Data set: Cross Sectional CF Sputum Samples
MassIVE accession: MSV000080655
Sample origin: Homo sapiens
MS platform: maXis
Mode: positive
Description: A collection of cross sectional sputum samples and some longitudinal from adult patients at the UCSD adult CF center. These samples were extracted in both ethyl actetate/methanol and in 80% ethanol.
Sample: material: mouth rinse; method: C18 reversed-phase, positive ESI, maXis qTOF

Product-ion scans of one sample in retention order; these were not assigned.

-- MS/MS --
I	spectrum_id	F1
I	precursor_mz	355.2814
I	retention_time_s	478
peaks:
355.2807: 100%; 231.7624: 14%; 295.0948: 14%; 160.0840: 12%; 208.1041: 12%; 105.0704: 12%
162.9464: 12%; 82.9477: 10%; 161.0942: 10%; 133.1009: 10%; 140.9041: 10%; 303.1569: 10%
353.4000: 8%; 198.0847: 8%

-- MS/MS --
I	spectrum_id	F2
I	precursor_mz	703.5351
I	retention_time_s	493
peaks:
184.0721: 100%; 185.0748: 15%; 186.1013: 11%; 556.8502: 10%; 104.0460: 9%; 213.0048: 9%
301.2149: 9%; 462.9155: 9%; 348.0356: 9%; 161.8445: 9%; 391.2860: 9%; 295.1085: 8%
443.2620: 8%; 190.9954: 8%; 519.2164: 8%; 107.0501: 8%; 520.3948: 8%; 360.9023: 8%
419.7719: 8%; 186.0065: 8%; 247.1034: 8%; 661.3716: 8%; 316.7807: 7%; 399.1065: 7%
555.2751: 7%; 264.1009: 7%; 661.4534: 7%; 567.4263: 7%; 346.9832: 7%; 362.7703: 7%
158.0133: 6%; 366.9661: 6%; 521.2794: 6%; 580.0154: 6%; 256.9905: 6%; 254.9423: 6%

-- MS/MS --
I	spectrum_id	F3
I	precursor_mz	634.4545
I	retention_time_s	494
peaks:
184.0720: 100%; 634.4532: 31%; 125.0023: 21%; 80.9510: 18%; 107.0810: 16%; 80.9181: 15%
337.0938: 15%; 356.9141: 14%; 302.8628: 13%; 282.1709: 13%; 169.1684: 13%; 133.0895: 12%
281.1434: 12%; 89.0580: 12%; 407.1167: 12%; 158.9919: 12%; 336.1711: 11%; 459.2744: 11%
117.0899: 11%; 134.9997: 11%; 158.9618: 10%; 280.9601: 10%; 540.8811: 10%; 131.0677: 10%
306.2174: 10%; 462.0477: 10%; 519.3115: 10%; 616.1171: 10%; 320.1333: 9%; 360.2040: 9%
482.3533: 9%; 234.0225: 9%; 323.3567: 9%; 185.0761: 8%; 396.9649: 8%; 564.0787: 8%

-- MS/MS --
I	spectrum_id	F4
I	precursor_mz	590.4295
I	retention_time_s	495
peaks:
590.4268: 100%; 176.0683: 15%; 339.2508: 15%; 338.0984: 13%; 337.1046: 13%; 338.3580: 12%
362.9560: 12%; 295.2106: 12%; 509.2992: 12%; 270.3105: 12%; 133.0276: 11%; 178.1144: 11%
384.8873: 11%; 550.1578: 11%; 212.0862: 11%; 281.9707: 11%; 339.1117: 11%; 399.1900: 11%
469.9479: 11%; 221.0728: 10%; 273.1089: 10%; 513.1646: 10%; 251.9234: 10%; 160.8849: 10%
580.3604: 10%; 298.8563: 9%; 337.2144: 9%; 507.3227: 9%; 549.3282: 9%; 568.5114: 9%
158.0184: 9%; 221.2147: 9%; 310.3115: 9%; 563.4276: 9%; 133.0895: 9%; 551.3801: 9%

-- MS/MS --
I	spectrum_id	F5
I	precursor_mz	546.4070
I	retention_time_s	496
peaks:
546.4079: 100%; 263.1810: 15%; 133.0827: 12%; 246.9254: 11%; 162.0469: 11%; 290.8825: 10%
278.2545: 10%; 214.8774: 9%; 437.1935: 9%; 314.1190: 9%; 523.1421: 9%; 226.9518: 8%
516.2629: 8%; 293.2436: 8%; 135.0021: 8%; 543.7144: 8%; 543.9369: 7%; 290.1032: 7%
543.1294: 7%; 488.3314: 6%; 311.7348: 6%; 458.2740: 6%; 543.3112: 6%; 477.3067: 6%
297.0035: 5%; 360.1438: 5%; 544.4794: 5%; 311.2682: 5%; 371.1670: 5%; 48.0174: 5%
542.6997: 5%; 522.0833: 4%

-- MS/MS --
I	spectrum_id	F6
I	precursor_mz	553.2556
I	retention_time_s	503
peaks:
553.2518: 100%; 163.1190: 20%; 140.0700: 17%; 119.0865: 17%; 285.1181: 17%; 313.0839: 16%
119.1032: 15%; 80.0674: 15%; 264.1589: 14%; 286.2426: 14%; 444.2124: 14%; 162.9997: 14%
419.1751: 14%; 509.9047: 13%; 339.2396: 13%; 348.9745: 12%; 227.0924: 12%; 258.8133: 12%
468.3029: 12%; 551.3005: 12%; 241.0598: 11%; 343.1391: 11%; 441.3095: 11%; 155.0908: 11%
440.2244: 11%; 161.0942: 11%; 510.7714: 10%; 133.0665: 10%; 251.9643: 10%; 508.2631: 10%
237.0281: 10%; 283.1802: 9%; 306.1234: 9%; 313.2105: 9%; 506.0874: 9%; 550.6285: 9%

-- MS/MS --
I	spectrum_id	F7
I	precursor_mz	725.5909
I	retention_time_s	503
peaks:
395.3136: 100%; 184.0726: 60%; 396.3124: 32%; 397.3235: 14%; 350.1191: 11%; 222.0930: 10%
398.3126: 10%; 111.0020: 10%; 597.3541: 10%; 395.0240: 10%; 105.0032: 10%; 136.1060: 9%
339.1554: 9%; 382.7373: 9%; 395.4063: 9%; 210.9095: 9%; 337.1011: 9%; 550.1063: 9%
307.3071: 9%; 399.2176: 8%; 444.1118: 8%; 353.2655: 8%; 506.3781: 8%; 153.0674: 8%
393.1691: 8%; 479.3324: 8%; 337.0172: 8%; 460.8562: 8%; 692.4922: 8%; 162.0569: 8%
638.3554: 8%; 361.2271: 8%; 538.3643: 7%; 239.0947: 7%; 279.9846: 7%; 349.2642: 7%

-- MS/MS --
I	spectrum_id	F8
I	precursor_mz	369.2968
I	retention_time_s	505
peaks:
369.2969: 100%; 200.1240: 11%; 138.9010: 9%; 313.7631: 9%; 147.1259: 9%; 159.0445: 9%
303.3785: 8%; 96.0875: 8%; 367.4041: 7%; 267.1300: 7%; 367.1870: 7%; 98.0578: 7%
121.0747: 6%; 209.1148: 6%; 344.2780: 6%; 225.9017: 5%; 209.1349: 4%; 254.1304: 4%

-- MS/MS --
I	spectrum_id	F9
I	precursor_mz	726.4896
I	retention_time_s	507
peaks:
184.0746: 100%; 185.0757: 29%; 216.9219: 26%; 578.3710: 24%; 692.4891: 19%; 724.3898: 19%
226.9546: 16%; 243.0732: 15%; 443.1865: 15%; 506.3692: 15%; 598.3505: 14%; 222.0860: 14%
224.1037: 14%; 224.0233: 14%; 537.3593: 14%; 710.4638: 14%; 538.3274: 13%; 633.4558: 13%
637.3390: 13%; 295.2655: 13%; 564.4233: 13%; 593.2072: 13%; 693.4875: 13%; 177.1090: 13%
275.1493: 13%; 134.0245: 12%; 176.0761: 12%; 396.1414: 12%; 523.1918: 12%; 181.7850: 12%
109.1001: 12%; 210.1105: 12%; 356.9328: 12%; 551.3359: 12%; 211.0423: 11%; 395.3217: 11%

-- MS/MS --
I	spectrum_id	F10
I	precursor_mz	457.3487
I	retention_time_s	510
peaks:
457.3516: 100%; 378.0501: 15%; 156.1398: 11%; 288.1495: 9%; 433.1254: 9%; 123.0822: 9%
185.0750: 9%; 389.7854: 9%; 168.9900: 8%; 343.2203: 7%; 377.0665: 7%; 146.0810: 7%
379.0595: 7%; 454.4985: 7%; 235.0546: 7%; 162.9896: 6%; 83.9210: 5%; 337.1085: 5%
184.0785: 5%; 144.0409: 5%; 252.0843: 5%; 419.9879: 4%; 343.0398: 4%

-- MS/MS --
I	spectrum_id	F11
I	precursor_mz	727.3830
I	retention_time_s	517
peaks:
659.2867: 100%; 660.2847: 49%; 581.2363: 29%; 724.3452: 29%; 725.3488: 25%; 723.3381: 21%
184.0719: 18%; 638.3079: 18%; 661.2918: 15%; 525.1783: 15%; 586.3762: 14%; 89.1143: 13%
679.2993: 13%; 110.1324: 13%; 637.2991: 12%; 682.4720: 12%; 396.9213: 12%; 90.9754: 12%
82.1044: 11%; 582.3445: 11%; 669.3489: 11%; 247.1659: 11%; 526.1973: 11%; 199.1578: 11%
369.2304: 11%; 193.0117: 11%; 222.1008: 11%; 637.3967: 10%; 241.1247: 10%; 313.1156: 10%
354.1217: 10%; 429.1752: 10%; 658.5170: 10%; 185.0750: 10%; 321.9427: 9%; 194.1152: 9%

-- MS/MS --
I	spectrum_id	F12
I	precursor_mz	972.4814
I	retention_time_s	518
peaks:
637.3021: 100%; 337.1035: 60%; 659.2862: 49%; 335.2215: 45%; 638.3088: 44%; 654.3313: 18%
660.2901: 16%; 639.3059: 13%; 338.1040: 9%; 691.3158: 7%; 339.1173: 7%; 655.3307: 7%
659.3596: 6%; 641.2912: 6%; 661.2936: 5%; 640.3121: 5%; 336.2231: 5%; 338.1970: 5%
358.0266: 5%; 553.2674: 5%; 334.7839: 5%; 337.1485: 5%; 336.1347: 4%; 492.8752: 4%
638.3845: 4%; 338.1662: 4%; 717.2374: 4%; 337.2077: 4%; 678.3188: 4%; 708.1081: 4%
204.8934: 4%; 234.7773: 4%; 340.1593: 4%; 500.9089: 4%; 654.4467: 4%; 660.4246: 4%

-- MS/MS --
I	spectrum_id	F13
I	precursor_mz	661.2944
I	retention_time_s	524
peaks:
659.2859: 100%; 661.2911: 14%; 659.5687: 13%; 119.0903: 12%; 270.9745: 12%; 151.0404: 11%
255.0981: 11%; 360.1816: 11%; 205.1041: 11%; 295.9254: 11%; 109.0732: 10%; 532.7386: 10%
241.1002: 10%; 377.3011: 10%; 442.3336: 10%; 120.0903: 10%; 459.7477: 10%; 279.9649: 10%
346.0287: 10%; 347.2834: 10%; 592.0995: 10%; 353.2509: 9%; 184.0678: 9%; 185.0751: 8%
301.2116: 8%; 503.6580: 8%; 639.4112: 8%; 189.1238: 8%; 554.2631: 8%; 659.5330: 8%
315.0640: 8%; 598.1030: 8%; 369.3006: 8%; 352.9707: 8%; 227.0301: 7%; 353.2845: 7%

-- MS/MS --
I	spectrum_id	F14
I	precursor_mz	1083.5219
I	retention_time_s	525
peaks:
553.2551: 100%; 554.2592: 51%; 555.2642: 12%; 531.2759: 4%; 119.0849: 3%; 532.2769: 3%
553.3632: 3%; 691.3060: 2%; 554.0187: 2%; 117.0749: 2%; 135.0044: 2%; 398.2092: 2%

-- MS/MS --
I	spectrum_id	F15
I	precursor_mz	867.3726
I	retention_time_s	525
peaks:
553.2573: 100%; 691.3131: 58%; 337.1037: 28%; 692.3130: 22%; 554.2618: 21%; 642.8488: 16%
310.2765: 14%; 555.2549: 14%; 669.3145: 10%; 140.0866: 10%; 553.3331: 10%; 749.0012: 10%
337.1405: 10%; 338.1091: 9%; 415.9564: 9%; 507.0855: 9%; 603.0817: 9%; 253.1143: 8%
541.0709: 8%; 634.0238: 8%; 471.9885: 8%; 153.1192: 8%; 556.2689: 8%; 207.0874: 8%
341.3961: 8%; 281.9073: 8%; 421.9988: 8%; 301.2116: 8%; 367.9456: 8%; 459.8584: 8%
436.9193: 7%; 709.6803: 7%; 749.2618: 7%; 531.6012: 7%; 602.9255: 7%; 864.6636: 7%

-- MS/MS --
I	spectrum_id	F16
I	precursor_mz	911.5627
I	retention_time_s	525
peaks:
553.2559: 100%; 554.2610: 39%; 380.2914: 12%; 553.3452: 12%; 240.8501: 11%; 244.1283: 11%
622.0527: 11%; 740.6356: 11%; 418.9783: 10%; 162.0621: 10%; 571.3019: 10%; 591.1420: 10%
791.8583: 10%; 660.3243: 9%; 168.0353: 9%; 273.9999: 9%; 471.0518: 9%; 407.8793: 8%
600.8187: 8%; 776.2729: 8%; 117.1007: 8%; 519.2665: 8%; 531.3308: 8%; 657.9970: 8%
669.3201: 8%; 691.3108: 8%; 555.2575: 8%; 602.2375: 8%; 684.6552: 8%; 698.6397: 8%
873.2483: 8%; 140.0772: 8%; 503.4081: 8%; 385.7145: 8%; 668.6512: 8%; 690.9999: 8%

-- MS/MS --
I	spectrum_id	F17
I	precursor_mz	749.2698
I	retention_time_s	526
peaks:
691.3095: 100%; 692.3152: 43%; 693.3134: 21%; 184.0763: 12%; 112.0853: 12%; 435.2212: 11%
216.9131: 11%; 747.3315: 10%; 134.0222: 10%; 365.1405: 10%; 77.1052: 10%; 190.0351: 10%
249.2611: 10%; 691.3836: 10%; 746.8262: 10%; 270.9839: 9%; 146.9879: 9%; 256.8248: 9%
684.8680: 9%; 421.2598: 9%; 467.9245: 9%; 553.2505: 9%; 104.1089: 9%; 225.0182: 9%
391.1641: 9%; 392.2736: 9%; 433.1129: 8%; 573.0467: 8%; 714.2574: 8%; 584.6301: 8%
694.3113: 8%; 306.2069: 8%; 695.5113: 8%; 381.3036: 7%; 426.9994: 7%; 713.3121: 7%

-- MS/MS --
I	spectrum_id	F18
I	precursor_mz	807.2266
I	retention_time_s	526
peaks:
691.3099: 100%; 692.3163: 21%; 140.0688: 20%; 553.2609: 15%; 90.9760: 12%; 227.2031: 12%
139.1024: 11%; 519.2753: 10%; 610.8537: 10%; 230.1402: 10%; 201.0728: 10%; 393.2900: 10%
671.3265: 9%; 184.0748: 9%; 693.3025: 8%; 441.2928: 8%; 274.1512: 8%; 575.0661: 8%
376.0235: 8%; 692.1810: 8%; 420.8723: 7%; 213.0048: 7%; 431.3399: 7%; 185.0797: 7%
391.2742: 7%; 638.8578: 7%; 693.3654: 7%; 672.2230: 7%; 805.5940: 7%; 277.2207: 7%
691.3864: 7%; 184.1135: 7%; 420.1670: 7%; 683.2823: 7%; 206.8843: 7%; 328.9752: 7%

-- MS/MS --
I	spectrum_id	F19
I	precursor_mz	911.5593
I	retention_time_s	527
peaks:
553.2539: 100%; 554.2568: 35%; 669.3340: 21%; 692.3032: 21%; 555.2538: 16%; 381.3270: 12%
458.6952: 12%; 206.0902: 12%; 536.6453: 12%; 353.9272: 12%; 804.0150: 11%; 621.3040: 11%
176.0682: 11%; 676.6266: 11%; 907.7531: 11%; 189.1100: 10%; 528.7767: 10%; 554.3807: 10%
749.2891: 10%; 702.9335: 10%; 63.9002: 10%; 248.9317: 10%; 348.9968: 10%; 590.8373: 10%
909.6047: 10%; 124.1164: 9%; 380.1168: 9%; 613.2733: 9%; 808.8020: 9%; 555.7623: 9%
617.3414: 9%; 241.1062: 9%; 694.3323: 9%; 825.6340: 9%; 433.9159: 8%; 791.5894: 8%

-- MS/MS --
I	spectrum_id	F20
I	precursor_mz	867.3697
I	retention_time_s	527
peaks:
553.2512: 100%; 337.1051: 62%; 691.3091: 43%; 554.2594: 28%; 692.3130: 21%; 749.2616: 16%
260.9444: 16%; 136.0828: 15%; 202.0319: 14%; 89.0617: 13%; 113.0576: 13%; 83.8736: 12%
337.1577: 12%; 817.8102: 12%; 519.4021: 12%; 334.1767: 11%; 673.3522: 11%; 161.9900: 11%
479.2020: 11%; 783.1221: 11%; 158.9643: 11%; 238.1490: 11%; 545.9553: 11%; 556.2644: 11%
307.1712: 10%; 563.2811: 10%; 338.1095: 10%; 294.1326: 10%; 336.1201: 9%; 813.3140: 9%
843.3148: 9%; 304.9698: 9%; 184.0676: 9%; 473.5270: 9%; 354.8927: 9%; 693.3227: 9%

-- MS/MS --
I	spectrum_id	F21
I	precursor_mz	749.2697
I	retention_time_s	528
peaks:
691.3142: 100%; 692.3150: 45%; 553.2442: 21%; 692.3739: 15%; 258.1326: 12%; 745.5284: 11%
216.9248: 10%; 214.1232: 10%; 312.9432: 10%; 369.9997: 10%; 135.0017: 10%; 554.2649: 10%
204.1087: 10%; 313.2809: 10%; 316.0101: 10%; 533.0502: 9%; 233.0261: 9%; 366.2163: 9%
251.1414: 9%; 691.4025: 9%; 747.4673: 9%; 306.9622: 8%; 218.1152: 8%; 749.2657: 8%
553.3328: 8%; 185.0777: 8%; 359.2086: 8%; 429.3111: 8%; 133.0849: 7%; 184.0664: 7%
497.7372: 7%; 697.1532: 7%; 463.1678: 7%; 493.2856: 7%; 732.3058: 7%; 452.8429: 7%

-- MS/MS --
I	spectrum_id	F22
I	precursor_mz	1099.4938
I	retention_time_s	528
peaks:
569.2292: 100%; 570.2346: 66%; 571.2404: 13%; 553.2527: 12%; 691.3184: 8%; 569.4918: 8%
568.2653: 7%; 573.2343: 7%; 571.3823: 7%; 728.3572: 7%; 528.7950: 7%; 393.3728: 7%
279.0341: 7%; 970.7755: 7%; 537.0184: 6%; 712.6804: 6%; 844.3715: 6%; 416.1306: 6%
567.3884: 6%; 431.1665: 6%; 554.2521: 6%; 708.2085: 6%; 501.5051: 6%; 733.7643: 6%
441.0632: 6%; 551.4313: 6%; 569.3422: 6%; 571.2953: 6%; 572.2339: 6%; 946.7275: 6%
256.8184: 6%; 577.1703: 6%; 569.1512: 5%; 638.1396: 5%; 572.9753: 5%; 305.9809: 5%

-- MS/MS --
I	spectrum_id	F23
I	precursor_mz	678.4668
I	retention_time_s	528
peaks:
184.0723: 100%; 495.4055: 24%; 554.2440: 21%; 123.9548: 15%; 233.0231: 15%; 563.1301: 14%
553.2631: 13%; 356.8015: 13%; 221.1969: 13%; 467.2539: 13%; 148.0865: 12%; 267.2567: 12%
346.7906: 12%; 372.0176: 12%; 332.0216: 11%; 496.3983: 11%; 423.2614: 11%; 185.9793: 11%
302.0262: 11%; 565.7985: 11%; 101.8837: 11%; 373.2263: 11%; 291.9106: 10%; 341.3041: 10%
365.1310: 10%; 548.7783: 10%; 570.8170: 10%; 248.2045: 10%; 397.1233: 10%; 425.3251: 10%
369.2812: 10%; 426.9994: 10%; 147.0578: 10%; 239.2300: 10%; 495.4584: 10%; 471.1853: 10%

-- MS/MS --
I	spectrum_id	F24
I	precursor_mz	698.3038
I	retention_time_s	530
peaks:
553.2549: 100%; 184.0763: 61%; 554.2560: 56%; 555.2621: 20%; 556.2833: 19%; 323.1569: 17%
309.2756: 15%; 638.4868: 14%; 158.9669: 14%; 208.0011: 14%; 89.0637: 13%; 132.9842: 13%
559.4384: 13%; 176.0658: 13%; 451.2796: 13%; 400.0248: 13%; 513.7640: 13%; 422.1910: 13%
151.0991: 12%; 289.0278: 12%; 167.0473: 12%; 176.0236: 12%; 216.9222: 12%; 493.4186: 12%
515.4055: 12%; 553.3309: 12%; 140.0679: 12%; 311.2509: 12%; 385.9569: 12%; 639.4014: 12%
340.2917: 11%; 422.8693: 11%; 163.0963: 11%; 420.1879: 11%; 226.9489: 11%; 441.3560: 10%

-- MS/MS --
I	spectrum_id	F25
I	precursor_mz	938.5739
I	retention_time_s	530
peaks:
553.2576: 100%; 554.2579: 56%; 250.1769: 39%; 266.1701: 21%; 222.1797: 21%; 555.2609: 19%
221.1732: 19%; 408.3080: 18%; 553.3254: 15%; 65.9811: 13%; 261.0988: 12%; 407.2936: 11%
462.9887: 11%; 237.1686: 11%; 206.1558: 10%; 223.1735: 10%; 648.5926: 10%; 86.0966: 10%
249.1703: 10%; 569.2514: 10%; 350.9309: 10%; 351.1656: 10%; 381.2847: 10%; 236.0861: 10%
251.1763: 10%; 252.1855: 10%; 596.6796: 10%; 280.0714: 9%; 234.1262: 9%; 408.3534: 9%
690.2846: 9%; 917.6873: 9%; 376.8570: 9%; 553.1417: 9%; 608.7828: 9%; 165.9239: 9%

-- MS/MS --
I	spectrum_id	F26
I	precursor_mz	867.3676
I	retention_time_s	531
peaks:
337.1057: 100%; 553.2531: 28%; 338.1043: 21%; 554.2546: 19%; 135.0054: 15%; 555.2656: 14%
321.9430: 14%; 324.9354: 14%; 465.8289: 14%; 352.0938: 14%; 326.1656: 13%; 581.7455: 12%
250.1660: 12%; 749.2682: 12%; 210.0560: 12%; 364.9890: 12%; 282.9565: 11%; 610.9919: 11%
216.9309: 11%; 691.3121: 11%; 270.9975: 11%; 622.5738: 11%; 814.9030: 10%; 318.7729: 10%
532.7250: 10%; 119.0817: 10%; 301.2083: 10%; 339.2510: 10%; 419.8212: 10%; 474.3844: 10%
87.0509: 9%; 335.1808: 9%; 523.9293: 9%; 440.7339: 9%; 286.0076: 9%; 339.1064: 9%

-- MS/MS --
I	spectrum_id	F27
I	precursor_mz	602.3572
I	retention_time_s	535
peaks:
219.1729: 100%; 602.3558: 99%; 166.0223: 86%; 384.1913: 59%; 220.1798: 54%; 241.1548: 19%
259.1593: 17%; 385.1949: 17%; 542.3597: 15%; 188.0648: 13%; 217.1097: 13%; 275.1927: 13%
310.1194: 13%; 325.2188: 12%; 275.1384: 12%; 250.1768: 12%; 600.4913: 12%; 138.0660: 12%
365.1336: 12%; 543.3345: 12%; 539.3528: 11%; 119.0867: 11%; 505.3374: 11%; 297.2266: 11%
503.1947: 11%; 184.0363: 11%; 228.1456: 11%; 207.0448: 11%; 228.2326: 10%; 249.1078: 10%
246.1548: 10%; 514.4540: 10%; 129.0864: 10%; 155.0490: 10%; 274.1484: 10%; 600.6344: 10%

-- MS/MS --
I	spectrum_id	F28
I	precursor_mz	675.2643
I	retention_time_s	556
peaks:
675.2668: 100%; 407.1426: 75%; 408.1483: 24%; 147.0846: 20%; 527.2886: 19%; 599.2099: 19%
656.2852: 19%; 277.1848: 17%; 598.2181: 17%; 365.8975: 16%; 95.0887: 16%; 125.0908: 15%
423.3685: 15%; 382.8586: 15%; 128.1418: 15%; 250.9151: 15%; 439.1374: 15%; 465.0702: 15%
415.2680: 14%; 390.8307: 14%; 356.9411: 14%; 210.0476: 14%; 334.1119: 14%; 385.7775: 14%
123.0383: 14%; 184.8915: 13%; 217.9982: 13%; 235.0276: 13%; 244.8373: 13%; 280.8077: 13%
671.4720: 13%; 583.5070: 13%; 337.9673: 12%; 655.2912: 12%; 669.5366: 12%; 154.1814: 12%

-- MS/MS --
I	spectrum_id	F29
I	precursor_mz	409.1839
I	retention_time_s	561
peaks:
172.1158: 100%; 204.0881: 97%; 116.0530: 77%; 128.1425: 33%; 89.0412: 17%; 118.0476: 13%
162.0356: 10%; 227.1424: 9%; 150.0235: 9%; 298.3174: 9%; 108.1390: 8%; 173.1172: 8%
86.0984: 8%; 115.9785: 8%; 148.0265: 8%; 205.0888: 8%; 121.9229: 7%; 272.9548: 7%
106.0694: 7%; 107.0585: 7%; 135.0022: 7%; 154.9252: 7%; 118.0704: 7%; 114.0390: 7%
130.0684: 6%; 191.9970: 6%; 89.0243: 6%; 119.0535: 6%; 206.0822: 6%; 287.2294: 6%
299.0354: 6%; 168.0380: 6%; 396.1896: 6%; 46.9831: 5%; 172.1472: 5%; 348.3440: 5%

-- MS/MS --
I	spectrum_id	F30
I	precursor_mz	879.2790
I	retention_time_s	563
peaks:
471.1048: 100%; 473.1029: 58%; 184.0731: 19%; 472.1023: 14%; 817.5988: 9%; 474.1083: 7%
172.1145: 7%; 475.0960: 6%; 876.6779: 5%; 818.6157: 5%; 162.0520: 4%; 877.6895: 4%
128.1417: 4%; 270.9730: 4%; 395.1613: 4%; 471.2368: 4%; 581.2614: 4%; 697.0175: 3%
301.1703: 3%; 104.1070: 3%; 184.0975: 3%; 431.1670: 3%; 177.0960: 3%; 222.0553: 3%
89.0580: 3%; 300.8082: 3%; 415.1799: 3%; 321.2443: 3%; 647.2264: 3%; 472.2526: 3%
473.1844: 3%; 718.8504: 3%; 628.8590: 3%; 402.7609: 3%; 471.5397: 3%; 475.9443: 3%
